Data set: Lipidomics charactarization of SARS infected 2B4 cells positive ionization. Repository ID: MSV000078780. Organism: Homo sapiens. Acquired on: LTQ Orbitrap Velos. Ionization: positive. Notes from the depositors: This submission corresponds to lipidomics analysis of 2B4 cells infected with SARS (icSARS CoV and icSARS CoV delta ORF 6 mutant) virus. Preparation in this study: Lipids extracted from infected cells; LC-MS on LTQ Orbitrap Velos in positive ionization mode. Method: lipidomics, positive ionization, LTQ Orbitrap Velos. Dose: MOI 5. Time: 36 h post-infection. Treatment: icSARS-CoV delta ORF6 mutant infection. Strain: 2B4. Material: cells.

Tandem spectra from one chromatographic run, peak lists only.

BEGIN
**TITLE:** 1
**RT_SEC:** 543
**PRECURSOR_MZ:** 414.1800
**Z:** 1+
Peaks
397.1328 (100)
229.0262 (67)
209.0761 (18)
396.1776 (5)
228.0646 (3)
227.0566 (2)
END

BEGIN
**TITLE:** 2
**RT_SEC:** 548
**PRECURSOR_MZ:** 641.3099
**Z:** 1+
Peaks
623.2826 (100)
624.2491 (70)
606.3231 (25)
568.3431 (17)
441.2018 (14)
632.1580 (13)
611.1939 (12)
355.3060 (11)
632.9537 (11)
569.3268 (10)
526.9754 (9)
550.1624 (9)
595.3668 (9)
566.3582 (9)
341.2557 (8)
581.2993 (8)
630.0959 (8)
456.2726 (8)
END

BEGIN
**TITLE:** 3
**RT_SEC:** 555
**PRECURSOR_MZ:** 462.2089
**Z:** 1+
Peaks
445.1514 (100)
444.1793 (45)
427.2833 (11)
453.4160 (8)
418.2816 (7)
426.2919 (7)
431.2123 (5)
311.1830 (4)
416.2238 (4)
376.2819 (4)
446.2247 (4)
375.2350 (3)
405.8789 (3)
402.2105 (3)
434.2933 (3)
420.2329 (3)
447.3347 (2)
368.1336 (2)
END

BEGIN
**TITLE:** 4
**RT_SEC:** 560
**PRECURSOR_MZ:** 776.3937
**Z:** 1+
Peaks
759.3535 (100)
591.5057 (94)
741.3130 (34)
758.4724 (30)
577.5283 (27)
643.2980 (17)
687.3287 (6)
723.3591 (5)
392.3190 (5)
669.3418 (4)
559.2919 (4)
685.2755 (4)
639.3430 (3)
625.3185 (2)
390.2820 (2)
732.4525 (2)
678.5848 (2)
713.4791 (2)
END

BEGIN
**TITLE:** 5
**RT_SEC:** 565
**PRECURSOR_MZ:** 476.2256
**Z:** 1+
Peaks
459.1900 (100)
458.1638 (17)
420.2138 (17)
119.0231 (16)
382.1522 (14)
441.1863 (13)
237.9929 (8)
135.0404 (8)
265.0664 (6)
339.1336 (6)
399.1248 (5)
430.1763 (5)
324.1408 (4)
281.0491 (3)
412.1505 (3)
267.1961 (3)
419.2205 (3)
249.0801 (3)
END

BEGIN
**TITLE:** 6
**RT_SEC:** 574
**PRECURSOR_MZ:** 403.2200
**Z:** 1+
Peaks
331.1175 (100)
201.0439 (37)
203.0477 (37)
202.0434 (33)
330.1203 (30)
385.1668 (27)
313.1164 (19)
329.1000 (11)
312.1097 (6)
386.0466 (4)
311.0933 (4)
128.9783 (4)
257.1068 (3)
183.0460 (2)
END

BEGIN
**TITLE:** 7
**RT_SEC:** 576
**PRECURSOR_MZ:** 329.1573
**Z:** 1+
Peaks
201.0661 (100)
311.1635 (64)
273.0960 (11)
129.0061 (7)
252.9782 (6)
312.2535 (5)
283.1233 (4)
250.9665 (4)
301.1445 (4)
183.0696 (3)
257.0764 (3)
293.1358 (3)
269.1289 (3)
255.1101 (2)
202.0728 (2)
END

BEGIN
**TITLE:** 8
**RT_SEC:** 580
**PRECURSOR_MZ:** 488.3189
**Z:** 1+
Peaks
471.2057 (100)
470.2796 (67)
377.1132 (28)
453.2719 (27)
442.1754 (18)
132.9966 (17)
394.1446 (16)
445.1315 (11)
479.2342 (8)
338.2014 (7)
412.1942 (7)
460.3090 (7)
411.1487 (7)
452.3727 (6)
444.2541 (6)
347.2110 (6)
259.1227 (6)
471.8981 (5)
END

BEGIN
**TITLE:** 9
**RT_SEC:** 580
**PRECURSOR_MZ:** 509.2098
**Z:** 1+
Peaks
424.1676 (100)
509.2141 (51)
453.1722 (46)
119.0849 (20)
133.0639 (19)
381.1640 (18)
210.1848 (15)
226.1780 (13)
431.1919 (13)
481.2002 (11)
491.2201 (10)
109.1011 (9)
107.0487 (9)
135.0795 (8)
95.0851 (8)
311.1341 (8)
184.0723 (8)
163.0736 (7)
END

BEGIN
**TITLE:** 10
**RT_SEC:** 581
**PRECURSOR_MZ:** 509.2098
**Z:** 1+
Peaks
492.1703 (100)
491.1773 (82)
381.1224 (74)
453.1402 (29)
474.1661 (21)
424.1503 (14)
463.1256 (12)
481.3048 (9)
479.1472 (8)
465.2637 (7)
473.2627 (7)
449.1928 (7)
382.1189 (6)
394.9915 (6)
300.1652 (5)
409.2863 (5)
403.1800 (3)
422.3148 (3)
END

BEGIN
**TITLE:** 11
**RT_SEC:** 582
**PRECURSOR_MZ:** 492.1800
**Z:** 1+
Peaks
483.4055 (100)
475.2415 (29)
474.2458 (18)
457.2191 (16)
431.2979 (7)
446.3181 (6)
358.0931 (4)
119.1088 (4)
297.1608 (3)
473.3844 (3)
429.3063 (3)
398.1443 (3)
436.2196 (3)
135.0133 (3)
476.0115 (2)
484.2670 (2)
END

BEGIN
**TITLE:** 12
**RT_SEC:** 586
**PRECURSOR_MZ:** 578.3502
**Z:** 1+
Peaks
491.2651 (100)
561.2686 (23)
401.1747 (18)
419.1811 (14)
560.3497 (6)
265.1975 (5)
543.2797 (5)
357.1454 (4)
313.1194 (3)
471.2297 (3)
239.1690 (2)
490.3454 (2)
END

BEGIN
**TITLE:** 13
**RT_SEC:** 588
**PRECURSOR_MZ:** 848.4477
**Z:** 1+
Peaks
831.3729 (100)
759.3525 (49)
715.3783 (39)
741.3242 (24)
643.3148 (14)
813.3975 (6)
832.1066 (5)
687.4225 (3)
747.5729 (2)
END

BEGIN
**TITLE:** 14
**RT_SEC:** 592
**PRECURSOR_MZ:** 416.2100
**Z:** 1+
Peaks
119.0459 (100)
120.0181 (53)
296.0580 (20)
295.0751 (16)
126.9624 (9)
278.0641 (6)
277.0591 (5)
132.9886 (5)
398.1864 (4)
91.0526 (3)
248.0536 (3)
280.0735 (3)
133.9866 (3)
127.9655 (2)
279.0751 (2)
247.0502 (2)
151.0106 (2)
END

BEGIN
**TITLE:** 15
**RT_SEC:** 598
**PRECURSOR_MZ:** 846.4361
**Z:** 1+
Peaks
415.2356 (100)
432.1880 (38)
829.1197 (18)
586.6518 (9)
282.9583 (8)
810.4438 (7)
637.5106 (7)
695.3489 (7)
811.1172 (6)
786.4702 (6)
661.7521 (6)
812.1234 (6)
747.5284 (5)
469.2750 (5)
210.1850 (5)
769.7772 (5)
579.6259 (4)
415.9573 (4)
END

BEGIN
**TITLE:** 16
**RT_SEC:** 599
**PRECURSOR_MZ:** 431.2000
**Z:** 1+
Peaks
135.0796 (100)
119.0849 (54)
133.0640 (22)
134.0673 (5)
98.9837 (3)
END

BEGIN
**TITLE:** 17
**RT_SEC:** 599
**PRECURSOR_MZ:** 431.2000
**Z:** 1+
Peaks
135.0269 (100)
297.0779 (67)
119.0248 (45)
413.1686 (44)
279.0696 (17)
414.1972 (13)
281.1058 (12)
280.0691 (8)
311.0986 (5)
132.9887 (4)
320.9143 (4)
412.3380 (4)
295.1012 (3)
237.0964 (3)
267.1540 (2)
318.9732 (2)
END

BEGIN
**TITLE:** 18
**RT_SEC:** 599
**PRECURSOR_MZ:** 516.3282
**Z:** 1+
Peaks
102.1272 (100)
229.0787 (21)
119.0849 (19)
202.0818 (6)
404.2083 (4)
133.0636 (4)
383.1678 (3)
135.0797 (3)
221.2262 (2)
END

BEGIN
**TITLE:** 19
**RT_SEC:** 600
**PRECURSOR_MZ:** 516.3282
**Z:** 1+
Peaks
499.2467 (100)
498.2385 (47)
229.0491 (26)
481.2511 (22)
460.3053 (13)
470.2235 (11)
440.2181 (9)
507.1951 (8)
442.1629 (7)
415.2166 (5)
441.3013 (5)
453.2769 (5)
456.3744 (4)
382.1075 (4)
486.2538 (4)
399.3024 (4)
480.2922 (4)
472.2443 (4)
END

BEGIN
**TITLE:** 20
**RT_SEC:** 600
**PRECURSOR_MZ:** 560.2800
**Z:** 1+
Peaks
325.1429 (100)
324.1401 (97)
543.2574 (61)
323.1366 (61)
129.0538 (57)
111.0433 (45)
132.0435 (35)
201.1107 (31)
270.0939 (29)
130.0571 (25)
150.0540 (24)
202.1142 (23)
147.0641 (22)
343.1533 (21)
269.0898 (21)
183.1003 (19)
453.1891 (18)
133.0467 (17)
END

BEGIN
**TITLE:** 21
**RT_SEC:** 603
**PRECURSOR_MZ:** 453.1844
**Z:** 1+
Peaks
435.3482 (100)
210.1271 (56)
227.1618 (29)
244.1359 (26)
436.3161 (21)
226.1458 (19)
417.3541 (9)
418.3823 (4)
208.1378 (3)
209.1474 (3)
210.8250 (2)
END

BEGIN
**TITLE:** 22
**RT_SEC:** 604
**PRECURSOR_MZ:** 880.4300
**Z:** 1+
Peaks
665.2318 (100)
845.4482 (39)
862.4095 (33)
863.4506 (26)
450.1421 (21)
665.8782 (16)
827.4586 (7)
449.2631 (5)
844.5940 (5)
711.2335 (5)
793.5068 (4)
786.3174 (4)
824.3961 (4)
818.4735 (4)
834.5251 (4)
807.3483 (4)
695.5718 (4)
836.5981 (4)
END

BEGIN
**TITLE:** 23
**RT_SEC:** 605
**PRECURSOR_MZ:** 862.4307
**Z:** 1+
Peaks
827.4411 (100)
845.3754 (96)
844.3547 (69)
677.5615 (55)
651.5939 (25)
695.2856 (23)
771.3792 (18)
282.9683 (14)
447.0920 (12)
448.1172 (12)
826.4557 (12)
828.2591 (10)
846.2609 (10)
742.3918 (10)
816.5126 (9)
809.3798 (9)
768.3462 (8)
602.5338 (8)
END

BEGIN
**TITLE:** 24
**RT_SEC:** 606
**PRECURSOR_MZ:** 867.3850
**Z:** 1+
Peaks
437.1530 (100)
453.1224 (81)
849.3115 (28)
850.4343 (13)
585.4939 (12)
607.4903 (9)
832.6011 (7)
682.5093 (5)
807.5338 (4)
821.2961 (4)
823.3959 (4)
811.4492 (3)
505.2499 (3)
441.3654 (3)
668.4026 (3)
761.4366 (3)
731.9966 (3)
835.5098 (3)
END

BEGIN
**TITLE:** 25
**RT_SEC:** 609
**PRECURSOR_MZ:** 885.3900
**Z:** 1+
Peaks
454.1573 (100)
455.1628 (69)
453.1587 (67)
625.5220 (20)
282.9819 (7)
867.3542 (5)
868.4120 (4)
603.5812 (3)
734.3557 (2)
850.3455 (2)
END

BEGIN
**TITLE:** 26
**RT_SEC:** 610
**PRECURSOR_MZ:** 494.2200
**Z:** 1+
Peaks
135.0797 (100)
251.1795 (75)
250.1767 (67)
119.0849 (63)
266.1703 (43)
260.1629 (41)
267.1750 (39)
99.0435 (31)
136.0832 (28)
133.0640 (27)
209.1152 (27)
120.0881 (22)
184.0728 (14)
147.0648 (13)
222.1207 (12)
100.0468 (11)
161.9260 (11)
372.1036 (11)
END

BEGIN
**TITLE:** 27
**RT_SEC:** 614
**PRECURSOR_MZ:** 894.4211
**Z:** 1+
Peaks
859.4830 (100)
876.8759 (73)
877.5579 (57)
876.0782 (30)
709.6111 (22)
447.2757 (22)
634.5323 (16)
463.2081 (15)
760.3652 (14)
858.6373 (12)
612.6273 (11)
848.3069 (11)
673.5344 (11)
633.5438 (10)
841.5245 (10)
849.5120 (9)
448.2653 (8)
850.5870 (8)
END

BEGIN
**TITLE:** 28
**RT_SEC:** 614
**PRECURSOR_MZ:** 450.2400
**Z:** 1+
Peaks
433.1884 (100)
432.3391 (26)
383.2367 (9)
394.0945 (8)
415.1667 (6)
431.3099 (5)
441.2894 (5)
380.2514 (4)
299.1017 (4)
393.0957 (3)
387.0296 (3)
414.1521 (3)
404.2439 (2)
379.1978 (2)
339.1461 (2)
END

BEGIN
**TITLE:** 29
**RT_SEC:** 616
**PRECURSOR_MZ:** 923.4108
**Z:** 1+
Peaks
905.3654 (100)
663.5206 (72)
906.5871 (39)
863.4883 (29)
773.3904 (27)
888.5069 (25)
877.4988 (23)
649.5764 (16)
879.9409 (16)
893.4492 (14)
641.5496 (13)
602.2863 (12)
493.3083 (10)
859.4832 (10)
495.2957 (10)
601.2474 (10)
891.4542 (10)
881.2326 (9)
END

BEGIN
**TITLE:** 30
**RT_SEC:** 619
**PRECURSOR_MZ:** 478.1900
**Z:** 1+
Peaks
119.0849 (100)
120.0881 (48)
134.0724 (41)
133.0640 (29)
135.0747 (22)
105.0693 (15)
106.0770 (15)
121.0914 (13)
91.0537 (12)
118.0772 (10)
418.9907 (9)
117.0692 (7)
400.9805 (6)
134.0634 (6)
136.0772 (5)
107.0808 (5)
92.0569 (5)
180.0642 (4)
END

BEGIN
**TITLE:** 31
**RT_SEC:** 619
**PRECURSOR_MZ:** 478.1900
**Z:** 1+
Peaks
432.1971 (100)
119.0308 (75)
461.2164 (48)
460.1962 (47)
120.0232 (36)
415.1817 (31)
358.0739 (16)
253.1081 (16)
251.1044 (16)
252.0913 (12)
469.7071 (12)
281.0998 (11)
280.0943 (10)
121.0323 (10)
269.1297 (9)
357.1026 (9)
279.0925 (9)
267.1302 (9)
END

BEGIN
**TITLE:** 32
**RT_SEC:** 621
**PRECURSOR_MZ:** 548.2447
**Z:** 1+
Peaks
191.1055 (100)
173.0948 (46)
119.0846 (24)
259.1681 (22)
293.1724 (17)
323.1612 (15)
219.0999 (13)
237.1082 (10)
121.0271 (10)
135.0792 (10)
461.2551 (9)
133.0847 (9)
184.0721 (8)
133.0632 (8)
107.0485 (8)
161.0948 (5)
341.3016 (5)
234.1571 (5)
END

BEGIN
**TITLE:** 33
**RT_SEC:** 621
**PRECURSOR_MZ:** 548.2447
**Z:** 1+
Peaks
513.2606 (100)
531.2982 (56)
530.2884 (28)
191.0605 (7)
441.1602 (5)
512.5507 (5)
363.2482 (5)
415.1732 (5)
381.1825 (4)
461.0056 (4)
423.1020 (4)
502.3422 (4)
443.2462 (4)
497.3030 (3)
454.1953 (3)
437.2036 (3)
259.1761 (3)
488.2090 (3)
END

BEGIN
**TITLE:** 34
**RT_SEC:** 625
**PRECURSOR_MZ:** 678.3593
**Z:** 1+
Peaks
661.3818 (100)
493.2601 (42)
660.2833 (12)
184.0419 (7)
643.3970 (4)
209.1771 (3)
662.3602 (3)
335.3236 (2)
END

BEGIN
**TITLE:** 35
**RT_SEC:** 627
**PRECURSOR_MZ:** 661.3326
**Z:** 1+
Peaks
644.3680 (100)
653.0288 (83)
661.3384 (70)
643.3311 (65)
626.3035 (50)
493.2368 (24)
353.0876 (22)
631.4518 (13)
601.1370 (13)
199.1029 (13)
575.1708 (12)
625.3151 (11)
642.6401 (11)
570.2780 (11)
598.2728 (10)
615.3611 (10)
608.2819 (8)
652.1174 (7)
END

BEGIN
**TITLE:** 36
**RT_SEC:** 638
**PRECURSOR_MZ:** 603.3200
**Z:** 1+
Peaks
531.2617 (100)
403.1958 (36)
585.3304 (32)
530.3008 (24)
402.2034 (24)
201.0622 (14)
401.2027 (13)
513.2824 (9)
202.0662 (9)
331.1288 (7)
330.1444 (7)
329.1310 (6)
529.3201 (6)
385.1898 (5)
203.0583 (5)
567.3196 (3)
384.1956 (3)
531.9099 (3)
END

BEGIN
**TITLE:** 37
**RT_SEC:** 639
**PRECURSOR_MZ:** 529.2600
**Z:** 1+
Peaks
401.1773 (100)
511.2168 (32)
329.1098 (28)
201.0578 (18)
419.1814 (5)
383.1811 (4)
311.1061 (4)
END

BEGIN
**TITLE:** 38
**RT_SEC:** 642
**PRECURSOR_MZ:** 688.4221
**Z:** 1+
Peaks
671.3927 (100)
670.3541 (52)
653.4404 (43)
688.4235 (20)
345.3058 (13)
628.5234 (12)
241.2226 (10)
569.3430 (9)
344.3206 (8)
431.1568 (8)
632.2886 (8)
627.3612 (8)
240.2233 (7)
597.3297 (7)
553.3698 (7)
644.5026 (6)
432.3058 (5)
601.4866 (5)
END

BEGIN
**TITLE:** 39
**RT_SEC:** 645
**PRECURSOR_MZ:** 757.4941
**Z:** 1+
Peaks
343.1510 (100)
437.2460 (63)
739.4077 (52)
740.4276 (41)
722.4700 (20)
603.6143 (13)
711.3885 (12)
183.9790 (9)
503.0511 (9)
623.3417 (7)
727.2990 (7)
713.4571 (7)
721.4056 (6)
701.3115 (5)
269.0537 (5)
697.5523 (5)
525.2108 (5)
638.2198 (4)
END

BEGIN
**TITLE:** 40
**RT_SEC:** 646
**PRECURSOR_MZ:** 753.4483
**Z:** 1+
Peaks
735.3160 (100)
736.4491 (93)
339.2025 (70)
693.4226 (61)
718.4756 (42)
293.1971 (33)
233.1965 (20)
619.3473 (16)
279.2113 (14)
707.2745 (14)
723.3491 (14)
697.3329 (13)
392.2697 (13)
393.3164 (13)
717.5779 (11)
437.2120 (11)
679.5043 (10)
469.2817 (10)
END

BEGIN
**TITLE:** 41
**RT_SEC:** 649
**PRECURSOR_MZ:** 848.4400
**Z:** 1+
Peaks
433.2272 (100)
415.2162 (78)
432.3602 (64)
434.3118 (64)
416.2289 (54)
417.2327 (43)
831.4504 (22)
641.1404 (21)
533.1634 (19)
828.3129 (15)
830.0011 (15)
454.3490 (15)
611.2731 (12)
663.4924 (12)
221.9480 (11)
295.1392 (11)
813.5957 (10)
397.2631 (10)
END

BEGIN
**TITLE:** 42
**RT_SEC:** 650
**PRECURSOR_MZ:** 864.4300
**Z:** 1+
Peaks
847.5632 (100)
653.6598 (36)
846.3774 (27)
829.4404 (23)
679.5681 (20)
759.4593 (12)
804.5902 (6)
828.5949 (5)
665.7068 (5)
820.7026 (5)
257.2468 (4)
811.4727 (4)
591.0909 (3)
818.4210 (3)
604.6039 (3)
836.2267 (3)
763.4872 (3)
713.5745 (3)
END

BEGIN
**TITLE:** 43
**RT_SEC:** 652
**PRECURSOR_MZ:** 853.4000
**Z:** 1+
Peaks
438.1473 (100)
439.1813 (86)
437.1402 (77)
654.5599 (19)
836.4865 (14)
835.5013 (9)
653.5352 (7)
818.4776 (5)
423.1888 (4)
668.6464 (4)
793.5447 (3)
817.3522 (3)
837.3616 (2)
667.5800 (2)
END

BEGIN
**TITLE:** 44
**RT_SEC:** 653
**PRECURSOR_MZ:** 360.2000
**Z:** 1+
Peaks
192.0556 (100)
193.0562 (83)
191.0522 (65)
325.1414 (5)
316.2468 (3)
162.0595 (3)
161.0478 (3)
174.0601 (2)
END

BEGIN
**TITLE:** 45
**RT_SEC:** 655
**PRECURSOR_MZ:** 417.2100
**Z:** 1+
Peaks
119.0849 (100)
120.0882 (65)
121.0914 (17)
END

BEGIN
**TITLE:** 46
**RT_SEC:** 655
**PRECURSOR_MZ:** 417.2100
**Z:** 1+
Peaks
119.0355 (100)
120.0376 (70)
297.0795 (24)
296.0829 (19)
121.0450 (18)
126.9929 (8)
279.0565 (7)
295.0781 (5)
278.0634 (5)
132.9999 (5)
91.0689 (4)
127.9814 (4)
134.0112 (4)
281.0779 (3)
399.2972 (2)
277.0318 (2)
280.0760 (2)
128.9731 (2)
END

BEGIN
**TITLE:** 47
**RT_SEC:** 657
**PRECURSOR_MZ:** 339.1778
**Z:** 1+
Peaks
321.1521 (100)
283.1113 (95)
297.1246 (55)
279.1033 (25)
133.0070 (19)
293.1465 (17)
165.0097 (17)
161.0253 (15)
303.2257 (11)
221.0750 (8)
189.0239 (7)
322.2426 (7)
265.2825 (7)
339.1729 (6)
320.1949 (5)
311.1736 (5)
179.1187 (4)
255.0793 (4)
END

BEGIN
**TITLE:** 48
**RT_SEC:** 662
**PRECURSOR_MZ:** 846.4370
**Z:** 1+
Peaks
415.2048 (100)
432.3014 (82)
811.4924 (15)
397.1314 (9)
829.6254 (9)
661.6697 (7)
803.4152 (5)
828.4360 (4)
374.1907 (4)
629.6772 (3)
818.3661 (3)
507.2438 (3)
827.3730 (3)
830.2900 (3)
467.2172 (2)
295.0974 (2)
783.4664 (2)
359.2144 (2)
END

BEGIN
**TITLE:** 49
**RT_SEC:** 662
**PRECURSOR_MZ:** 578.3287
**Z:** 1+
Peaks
149.0224 (100)
193.0483 (48)
150.0257 (37)
194.0517 (23)
386.0927 (14)
209.1158 (12)
95.0850 (11)
135.0796 (10)
111.0435 (10)
173.0949 (10)
129.0538 (7)
109.1005 (7)
385.0890 (7)
534.1072 (5)
101.0593 (5)
97.1008 (4)
121.1005 (4)
123.1164 (3)
END

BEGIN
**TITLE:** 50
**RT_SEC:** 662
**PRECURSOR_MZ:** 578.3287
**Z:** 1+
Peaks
543.2932 (100)
561.2473 (19)
393.2149 (8)
209.0746 (5)
END

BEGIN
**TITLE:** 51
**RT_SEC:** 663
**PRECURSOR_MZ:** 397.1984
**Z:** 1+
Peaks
119.0424 (100)
230.0572 (19)
229.0555 (17)
263.0952 (16)
283.0991 (9)
277.0793 (5)
133.0160 (5)
327.1234 (4)
247.0777 (4)
379.2094 (3)
199.0722 (2)
END

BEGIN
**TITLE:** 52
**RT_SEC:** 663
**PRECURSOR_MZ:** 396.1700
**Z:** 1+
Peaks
229.0786 (100)
191.1054 (59)
161.0950 (26)
135.0795 (18)
228.0854 (5)
160.0741 (5)
133.0638 (4)
227.0819 (3)
192.1087 (3)
END

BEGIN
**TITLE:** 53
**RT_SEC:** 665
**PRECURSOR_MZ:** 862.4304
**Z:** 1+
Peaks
677.5541 (100)
845.4926 (73)
651.6276 (59)
844.3875 (57)
827.5098 (48)
726.7562 (22)
538.5045 (17)
695.7357 (15)
775.6445 (15)
547.3678 (14)
629.2574 (13)
649.4547 (12)
806.5040 (11)
612.5855 (11)
787.0734 (11)
793.9822 (10)
809.7584 (10)
753.2762 (10)
END

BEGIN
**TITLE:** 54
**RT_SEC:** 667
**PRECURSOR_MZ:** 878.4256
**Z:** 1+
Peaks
860.5480 (100)
861.4416 (69)
843.4393 (40)
791.5065 (21)
447.1488 (12)
848.2223 (12)
693.4565 (11)
679.5659 (10)
758.4141 (9)
717.3627 (9)
577.4963 (9)
387.0141 (9)
825.5960 (8)
784.2188 (8)
741.4944 (8)
651.3069 (7)
753.0284 (7)
814.3689 (7)
END

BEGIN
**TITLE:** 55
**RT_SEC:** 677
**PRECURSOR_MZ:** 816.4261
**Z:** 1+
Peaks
631.5773 (100)
781.3796 (18)
605.5500 (15)
799.4025 (13)
798.5734 (9)
629.5024 (8)
630.5232 (8)
617.5277 (5)
725.3255 (2)
662.7339 (2)
END

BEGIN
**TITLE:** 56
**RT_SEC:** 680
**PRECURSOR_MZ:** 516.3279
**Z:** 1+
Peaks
499.2595 (100)
373.1385 (23)
498.2570 (11)
481.1887 (7)
443.1767 (4)
457.1940 (4)
375.3027 (3)
470.2921 (3)
460.2683 (3)
309.1468 (2)
453.2496 (2)
365.1475 (2)
423.0839 (2)
507.5640 (2)
END

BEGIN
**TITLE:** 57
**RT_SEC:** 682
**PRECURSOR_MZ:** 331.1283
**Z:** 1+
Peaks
275.0289 (100)
313.1580 (54)
174.9718 (51)
231.0278 (34)
285.1453 (9)
83.0362 (8)
312.2248 (8)
303.2019 (7)
249.1073 (7)
180.9329 (7)
227.0291 (6)
271.1108 (6)
252.9782 (5)
314.1608 (4)
295.2009 (4)
289.1736 (4)
257.0926 (4)
287.2167 (3)
END

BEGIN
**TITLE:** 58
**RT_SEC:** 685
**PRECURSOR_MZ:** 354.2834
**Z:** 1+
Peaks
103.0614 (100)
175.0397 (77)
337.1440 (48)
END

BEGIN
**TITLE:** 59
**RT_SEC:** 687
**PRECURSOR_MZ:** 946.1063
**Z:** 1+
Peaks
233.0251 (100)
197.0696 (43)
185.0585 (34)
141.0689 (17)
169.0635 (6)
187.0742 (6)
337.1201 (3)
END

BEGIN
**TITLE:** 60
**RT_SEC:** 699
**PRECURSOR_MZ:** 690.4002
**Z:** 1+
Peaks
655.3594 (100)
673.3987 (68)
601.3443 (35)
473.2612 (22)
455.2371 (16)
255.1091 (15)
273.1061 (12)
672.7671 (7)
401.2086 (7)
619.3284 (5)
655.9983 (4)
529.2511 (3)
201.0507 (2)
END
